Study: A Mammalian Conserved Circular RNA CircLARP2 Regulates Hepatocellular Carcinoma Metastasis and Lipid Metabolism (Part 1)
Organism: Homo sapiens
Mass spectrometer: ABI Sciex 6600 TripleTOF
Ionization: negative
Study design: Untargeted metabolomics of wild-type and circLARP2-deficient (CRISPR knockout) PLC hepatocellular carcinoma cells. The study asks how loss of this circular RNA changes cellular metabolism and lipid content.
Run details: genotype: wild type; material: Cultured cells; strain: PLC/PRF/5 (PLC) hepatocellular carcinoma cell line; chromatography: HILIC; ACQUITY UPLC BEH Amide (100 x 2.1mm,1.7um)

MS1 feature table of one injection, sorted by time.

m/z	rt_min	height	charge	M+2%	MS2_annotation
469.0293	5.20	2.0e6	1	-
715.0405	5.20	1.7e6	1	4
223.0206	5.20	1.2e6	1	1
797.0453	5.21	8.1e5	1	-
879.0487	5.22	5.0e5	1	-
307.0275	5.22	4.4e4	-	-
1067.0181	5.22	2.8e4	-	-
1043.5701	5.22	1.7e4	1	-
636.0487	5.22	1.3e4	1	-
552.0371	5.23	3.0e5	1	-
1044.0516	5.23	6.4e4	-	-
307.0314	5.23	4.3e4	-	-
1126.0694	5.23	4.1e4	1	-
1002.0531	5.23	3.3e4	-	-
142.0203	5.24	9.3e4	-	-
963.0541	5.24	2.4e4	-	-
141.0166	5.27	2.3e6	-	-
1149.0167	5.27	1.9e4	-	-
143.0225	5.29	1.9e4	1	-
410.9900	5.33	1.9e4	-	-
904.0199	5.33	1.2e4	-	-
739.0023	5.34	4.5e4	-	-
985.0147	5.35	3.2e4	1	15
427.0188	5.36	1.5e4	-	-
903.0110	5.38	4.4e4	-	-
821.0072	5.38	4.3e4	1	-
574.9968	5.38	2.6e4	1	-
657.0028	5.40	3.5e4	1	-
410.9863	5.42	2.6e4	-	-
263.0145	5.42	1.5e4	-	-
345.0153	5.43	2.3e4	-	-
263.0104	5.43	1.7e4	-	-
492.9896	5.43	1.5e4	1	-
498.0558	5.50	2.3e4	-	-
580.0602	5.50	1.5e4	-	-
170.0432	5.51	1.2e5	-	-
334.0498	5.51	4.1e4	-	-
416.0528	5.51	3.7e4	-	-
445.0781	5.51	3.2e4	-	-
363.0763	5.51	2.8e4	-	-
252.0480	5.51	2.7e4	-	-
60.0172	5.51	2.1e4	-	-
392.1034	5.52	3.6e4	-	-
503.1336	5.52	3.2e4	-	-
281.0727	5.52	1.4e4	-	-
293.0044	5.52	1.3e4	-	-
614.1625	5.52	1.1e4	-	-
199.0697	5.53	5.4e5	-	-
421.1287	5.53	6.3e4	-	-
310.1006	5.53	2.6e4	-	-
246.0598	5.53	1.1e4	1	-
211.0030	5.54	7.2e4	1	-	C5H8O7P-
400.1455	5.54	3.7e4	1	5
311.0984	5.56	5.4e4	-	-
161.0454	5.56	2.4e4	1	-
88.0400	5.57	3.6e5	1	-
442.1655	5.57	1.0e5	1	4
288.0800	5.57	1.7e4	1	-
283.1122	5.59	1.3e6	1	1
130.0608	5.59	9.6e4	1	1
436.1647	5.59	7.2e4	1	3
265.1022	5.59	3.2e4	1	-
212.0653	5.59	2.1e4	-	-
589.2174	5.59	1.4e4	1	-
858.4256	5.60	3.6e4	1	-
152.0435	5.60	1.5e4	1	-
135.0293	5.63	2.8e4	-	-
269.0957	5.66	2.1e4	1	-
271.1016	5.67	4.8e4	1	-
239.0773	5.67	4.4e4	1	-	C8H15O8-
257.0867	5.68	1.9e4	1	-
358.1363	5.68	1.3e4	1	-	C12H24NO11-
200.0540	5.69	2.1e4	1	-
245.0951	5.71	1.2e4	-	-
259.0905	5.72	8.8e5	1	1
118.0501	5.72	6.6e5	1	1
400.1317	5.72	2.9e4	1	-
473.2010	5.72	1.7e4	1	5
275.0645	5.72	1.3e4	-	-
572.1155	5.73	1.1e4	1	-
430.1559	5.74	2.7e5	1	3
311.0982	5.74	1.7e4	-	-
596.1432	5.74	1.1e4	1	-
595.1422	5.75	5.2e4	1	5	C20H24N10O10P-
639.3479	5.77	1.2e5	1	5
314.1331	5.77	1.2e4	1	-
386.0861	5.79	3.5e4	-	-
245.0429	5.80	7.9e5	1	-	C6H14O8P-
173.0924	5.80	4.6e4	1	1
386.0815	5.80	4.1e4	1	-
896.4857	5.81	1.3e5	1	10
215.0645	5.83	2.1e4	1	-
74.0240	5.84	3.7e5	1	1
290.0909	5.84	1.6e4	-	-
155.0456	5.87	1.4e4	-	-
165.0398	5.87	1.4e4	-	-
372.1886	5.87	1.3e4	1	-
279.1001	5.88	1.1e4	-	-
162.0769	5.89	1.2e4	-	-
128.0348	5.89	1.1e4	-	-
217.1185	5.91	1.3e4	1	-	C9H17N2O4-
447.2091	5.91	1.2e4	1	-	C18H31N4O9-
61.9882	5.95	1.6e4	-	-
195.0502	5.96	6.2e4	1	2
327.1680	6.00	1.1e4	1	-
601.2952	6.03	2.9e4	1	6
164.0386	6.03	1.3e4	-	-
548.2570	6.04	1.5e4	1	6
536.2092	6.04	1.1e4	1	5
392.1679	6.09	3.9e4	1	3	C15H26N3O9-
104.0351	6.12	1.6e4	1	-
1054.5559	6.14	3.1e4	1	14
277.0857	6.14	2.1e4	1	5
797.4173	6.16	3.9e4	1	5
231.0598	6.18	2.7e4	1	-
361.1367	6.19	3.7e4	1	3
375.1525	6.19	2.0e4	-	-
197.0210	6.19	1.1e4	-	-	C5H10O6P-
242.0796	6.20	3.9e5	1	1	C7H17NO6P-
316.1159	6.20	1.8e5	1	-	C8H20NO6P [M+CH3COO]-
243.0806	6.20	2.7e4	1	105
171.0052	6.20	2.5e4	1	3
428.1094	6.20	1.3e4	-	-
256.0956	6.20	1.3e4	1	-
78.9582	6.22	1.6e4	-	-
433.1936	6.23	1.9e4	1	-
571.1288	6.23	1.1e4	-	-
504.1416	6.23	1.1e4	1	-
169.0616	6.27	2.4e4	1	-
139.0509	6.27	1.3e4	1	-
247.0392	6.28	1.4e5	1	2	C8H11N2O5S-
183.0403	6.28	6.0e4	1	-
213.0517	6.28	1.6e4	1	-
195.0483	6.30	4.5e4	-	-
378.1507	6.30	3.5e4	1	-
422.1777	6.31	3.3e4	1	-
367.1059	6.32	1.8e5	1	3
309.1078	6.32	3.6e4	1	-
308.0969	6.32	3.0e4	-	-	C11H18NO9-
61.9880	6.32	2.0e4	1	-
164.0386	6.32	2.0e4	-	-
534.2453	6.32	1.8e4	-	-
168.0764	6.32	1.4e4	-	-	C7H10N3O2-
104.0349	6.32	1.2e4	-	-
245.1139	6.33	7.7e4	1	-	C10H17N2O5-
366.1099	6.33	3.4e4	-	-
128.0342	6.33	2.5e4	1	-
383.1128	6.33	2.1e4	-	-	S-adenosylhomocysteine, C14H20N6O5S [M-H]-
131.0819	6.33	2.0e4	1	-
168.0787	6.33	1.6e4	-	-	C7H10N3O2-
339.0864	6.33	1.4e4	-	-
177.0396	6.33	1.1e4	-	-
179.0557	6.34	1.6e6	1	1
161.0456	6.34	1.1e5	1	2
331.1130	6.34	3.4e4	-	-
137.0348	6.34	1.7e4	-	-
267.0938	6.34	1.4e4	-	-
154.0619	6.36	5.1e5	1	1
239.0760	6.36	1.6e5	1	2
359.1202	6.36	2.7e4	1	-	C12H23O12-
333.0578	6.36	1.9e4	-	-
93.0454	6.36	1.6e4	-	-
182.0216	6.36	1.4e4	-	-
391.0975	6.37	3.8e4	1	-
152.9945	6.38	2.8e4	-	-
214.0483	6.39	2.3e6	1	1	C5H13NO6P-
140.0120	6.39	4.4e4	-	-
78.9584	6.39	4.2e4	-	-
688.1215	6.40	2.9e4	1	5
925.1677	6.40	2.2e4	1	-
451.0856	6.41	1.8e5	1	-
218.0658	6.41	2.1e4	1	-
556.1623	6.41	1.9e4	1	-
117.0187	6.46	4.6e4	-	-
391.0982	6.46	3.6e4	1	2
338.0481	6.46	2.1e4	-	-	C10H16N3O6S2-
433.1915	6.46	2.0e4	-	-
408.1600	6.46	1.8e4	1	-
73.0290	6.46	1.6e4	-	-
331.1130	6.51	6.9e4	1	2	histidine, C6H9N3O2 [2M+Na-2H]-
188.0557	6.57	2.9e5	1	1
170.0457	6.57	2.8e4	1	2
144.0661	6.57	1.7e4	1	-
267.0715	6.62	1.8e4	1	3
315.0802	6.63	2.8e4	1	-
146.0455	6.64	7.7e5	1	1
128.0351	6.64	1.8e5	1	-
102.0556	6.64	8.8e4	1	-
445.1578	6.64	4.4e4	1	4
174.0407	6.66	2.0e6	1	1
130.0507	6.66	1.3e5	1	1	C5H8NO3-
114.0194	6.66	5.8e4	1	-
88.0399	6.66	5.7e4	1	-
156.0298	6.66	4.8e4	1	-
343.0764	6.66	2.2e4	1	-
115.0030	6.67	1.4e4	-	-
371.0729	6.67	1.2e4	1	-
231.0611	6.68	2.9e5	1	1
275.0871	6.69	2.6e4	1	-	C10H15N2O7-
187.0717	6.69	1.3e4	1	-
405.1637	6.70	1.4e4	1	-	C15H25N4O9-
261.0721	6.73	5.1e5	1	1
147.0301	6.73	4.6e4	1	2	2-Hydroxyglutaric acid, C5H8O5 [M-H]-
129.0189	6.73	2.9e4	-	-
331.1624	6.74	1.1e4	1	-
335.0762	6.77	2.7e4	1	-
132.0295	6.77	1.3e4	1	-
243.0621	6.77	1.3e4	1	-
767.3718	6.77	1.1e4	1	9
472.2415	6.77	1.1e4	1	-
61.9880	6.78	1.1e4	-	-
154.0621	6.81	6.5e4	1	-
428.2150	6.83	5.5e4	1	3	C18H30N5O7-
231.0986	6.83	3.8e4	1	-
435.1741	6.83	2.8e4	1	-	C16H27N4O10-
302.0995	6.85	7.8e4	1	-	C11H16N3O7-
160.0614	6.85	1.1e4	1	-
225.0991	6.88	3.0e4	1	1
361.1731	6.88	1.5e4	-	-
177.0336	6.90	1.2e4	1	-
353.0593	6.91	1.5e5	1	7
375.0397	6.91	1.7e4	1	10
307.1139	6.95	2.7e4	1	3
492.1942	6.97	2.4e4	1	-
247.0927	7.01	1.0e5	1	1
133.0140	7.01	5.7e4	1	-
421.1573	7.01	3.1e4	1	3
258.0377	7.01	1.9e4	-	-
233.0781	7.05	3.4e4	1	-
185.0565	7.06	4.8e4	1	1
128.0350	7.06	2.1e4	-	-
203.0668	7.07	2.2e4	-	-
85.0287	7.09	1.7e4	1	-
522.2069	7.09	1.5e4	1	-
129.0189	7.10	4.1e4	1	1
173.0094	7.10	3.9e4	1	-
478.1799	7.14	1.2e4	1	-
405.1630	7.16	2.1e4	1	3	C15H25N4O9-
343.0922	7.18	4.5e4	1	-	C10H20N2O9P-
260.0880	7.18	1.3e4	1	-	C9H14N3O6-
296.0380	7.19	1.1e5	1	7	C8H14N3O5S2-
229.0827	7.19	1.4e4	1	-
60.9932	7.21	1.1e4	-	-
243.0272	7.22	1.9e5	1	1	C6H12O8P-
219.0621	7.22	1.2e4	-	-
540.0553	7.24	3.4e5	1	4
487.0634	7.24	3.2e4	1	4
522.0422	7.25	9.2e4	1	-	C15H18N5O12P2-
558.0649	7.25	6.8e4	1	-
604.0614	7.25	1.9e4	1	-
96.9596	7.26	9.1e4	-	-
340.9944	7.26	4.3e4	-	-
662.1033	7.26	2.3e4	1	8
422.0285	7.27	1.1e4	-	-
499.0148	7.28	4.4e4	-	-
300.0380	7.28	1.8e4	-	-
578.9801	7.29	1.7e4	-	-
482.9600	7.31	1.0e5	1	5
810.1586	7.31	2.0e4	-	-
606.0744	7.32	1.7e7	1	3
402.9944	7.32	9.5e5	1	3
806.9999	7.32	3.0e5	1	7
333.0580	7.32	2.1e5	-	-
1010.0802	7.32	4.3e4	1	13
494.0457	7.32	3.7e4	1	-
563.0699	7.32	3.6e4	1	-
202.0747	7.32	2.1e4	-	-
303.0350	7.32	2.0e4	-	-
562.9297	7.32	1.7e4	-	-
629.0496	7.32	1.4e4	-	-
710.0335	7.32	1.3e4	-	-
302.5371	7.33	9.5e4	-	-
709.0195	7.33	4.8e4	-	-
628.0550	7.33	4.1e4	-	-
334.0654	7.33	1.8e4	-	-
464.9509	7.33	1.6e4	-	-
788.9870	7.33	1.2e4	-	-
238.8907	7.34	5.7e4	-	-
809.1562	7.35	6.2e4	-	-
684.0573	7.35	1.1e4	-	-
632.0803	7.35	1.1e4	-	-
428.0262	7.41	1.3e4	-	-
535.0347	7.42	1.1e5	1	-	C14H21N2O16P2-
617.2443	7.44	5.0e4	1	-
718.2938	7.44	1.5e4	1	-
604.0604	7.44	1.5e4	-	-
110.9856	7.45	3.3e4	1	-
296.0366	7.45	1.4e4	-	-	C8H14N3O5S2-
78.9584	7.46	3.2e5	1	1
346.0557	7.46	3.0e5	1	2
189.0509	7.46	1.5e4	-	-
613.1405	7.48	2.5e5	-	-
322.0438	7.48	5.5e4	-	-
402.0803	7.48	5.0e4	-	-
290.0890	7.48	3.8e4	-	-
462.1015	7.48	3.3e4	-	-
370.0553	7.48	1.5e4	1	-
615.1471	7.48	1.1e4	-	-
305.0448	7.49	6.6e4	1	6
171.0064	7.49	4.4e4	1	2
241.0460	7.49	1.1e4	1	-
603.0750	7.50	1.7e4	-	-
585.0643	7.50	1.3e4	1	-
380.0158	7.50	1.2e4	-	-
727.1030	7.53	3.4e4	-	-
565.0474	7.54	4.3e6	1	3	C15H23N2O17P2-
402.9960	7.54	7.7e5	1	2
807.0016	7.54	5.3e4	1	9
482.9616	7.54	4.7e4	1	-
709.0237	7.54	1.6e4	1	-
969.0474	7.54	1.2e4	1	-
1131.0982	7.55	1.4e4	1	20
587.0295	7.55	1.4e4	1	7
604.0610	7.60	4.7e4	1	-
303.0856	7.60	2.5e4	1	-	spaglumic acid, C11H16N2O8 [M-H]-
285.0724	7.60	2.0e4	1	-	C11H13N2O7-
648.0733	7.62	1.2e4	-	-
670.0929	7.64	1.1e4	1	-
323.0277	7.65	2.4e5	1	-
346.0558	7.65	6.2e4	-	-
647.0706	7.65	5.0e4	-	-
271.0567	7.65	2.7e4	-	-
289.0661	7.65	1.3e4	-	-
624.0869	7.68	1.1e5	1	4
300.0485	7.69	3.2e5	1	1	C8H15NO9P-
601.1062	7.69	7.3e4	1	4	C16H31N2O18P2-
588.0763	7.70	2.6e4	1	-	C16H24N5O15P2-
446.1047	7.70	1.3e4	1	-	C14H25NO13P-
652.0840	7.71	1.1e4	1	7
354.0615	7.72	1.7e4	1	6
378.0257	7.74	1.2e4	-	-
449.1521	7.77	3.7e4	1	4	C16H25N4O11-
560.0800	7.78	2.1e4	1	-
583.0579	7.78	1.4e4	1	7
259.0225	7.79	5.1e4	1	-
425.0810	7.81	3.1e4	-	-
275.0879	7.81	2.8e4	1	-	C10H15N2O7-
621.0391	7.82	4.0e4	1	5
563.0325	7.83	1.9e4	-	-
329.0230	7.83	1.5e4	1	-
426.0225	7.84	2.0e5	1	2
261.0723	7.84	4.3e4	1	-	C9H13N2O7-
290.9675	7.85	3.5e5	1	1
582.9453	7.85	6.1e4	-	-
482.1011	7.85	3.9e4	1	10
615.0059	7.85	2.3e4	1	-
592.0249	7.85	1.9e4	-	-
550.9997	7.85	1.5e4	1	-
291.9694	7.85	1.3e4	1	-
229.0462	7.86	1.5e4	1	-	C8H9N2O6-
332.1106	7.86	1.1e4	1	-
389.0417	7.88	1.6e4	1	-
577.0157	7.90	3.8e4	1	-	C15H19N2O18P2-
533.0214	7.90	1.8e4	1	27	C14H19N2O16P2-
620.0511	7.90	1.5e4	-	-
402.9941	7.91	1.2e6	1	2
620.0572	7.91	1.7e4	-	-
480.9735	7.92	1.5e4	-	-
346.0547	7.97	1.3e4	-	-
176.9355	8.01	1.1e4	-	-
579.0275	8.02	3.1e6	1	3	C15H21N2O18P2-
620.0517	8.02	1.4e4	1	-
577.2160	8.02	1.2e4	-	-
302.0511	8.04	9.9e4	-	-	C11H12NO9-
328.0487	8.04	2.6e4	1	-
321.0616	8.04	1.1e4	-	-
387.1167	8.05	1.6e4	-	-	C12H24N2O10P-
652.1061	8.06	1.9e4	1	15
402.0094	8.07	1.9e4	-	-
290.9650	8.07	1.1e4	-	-
96.9690	8.08	6.1e4	-	-
176.9358	8.08	3.6e4	-	-
505.9887	8.08	1.7e4	1	-
318.8588	8.08	1.5e4	-	-
290.9702	8.08	1.0e4	-	-
78.9585	8.09	3.1e5	-	-
194.9457	8.09	1.8e4	-	-
323.0303	8.10	1.7e4	-	-
482.9595	8.12	3.8e5	1	2
390.1124	8.12	2.1e4	1	-
606.0741	8.13	1.8e5	-	-
577.0123	8.13	1.9e4	1	-	C15H19N2O18P2-
300.0494	8.13	1.5e4	1	-
376.0977	8.13	1.1e4	-	-	C13H18N3O10-
611.1461	8.17	8.8e4	1	11
554.1237	8.18	4.2e4	1	10
368.0605	8.20	1.5e4	1	12
425.0809	8.21	9.4e4	-	-
368.0570	8.21	1.4e4	1	13
350.1028	8.21	1.1e4	1	8	C12H20N3O7S-
111.0081	8.25	4.0e4	-	-
173.0089	8.25	1.5e4	-	-
191.0192	8.27	4.0e5	1	-
168.0426	8.30	1.4e5	1	-
280.0352	8.30	2.4e4	1	-
242.0798	8.31	5.5e4	1	-	C7H17NO6P-
182.0580	8.31	1.3e4	1	-
294.9933	8.81	1.1e4	1	-
60.9931	9.30	1.8e4	-	-
76.9697	10.36	2.7e4	-	-
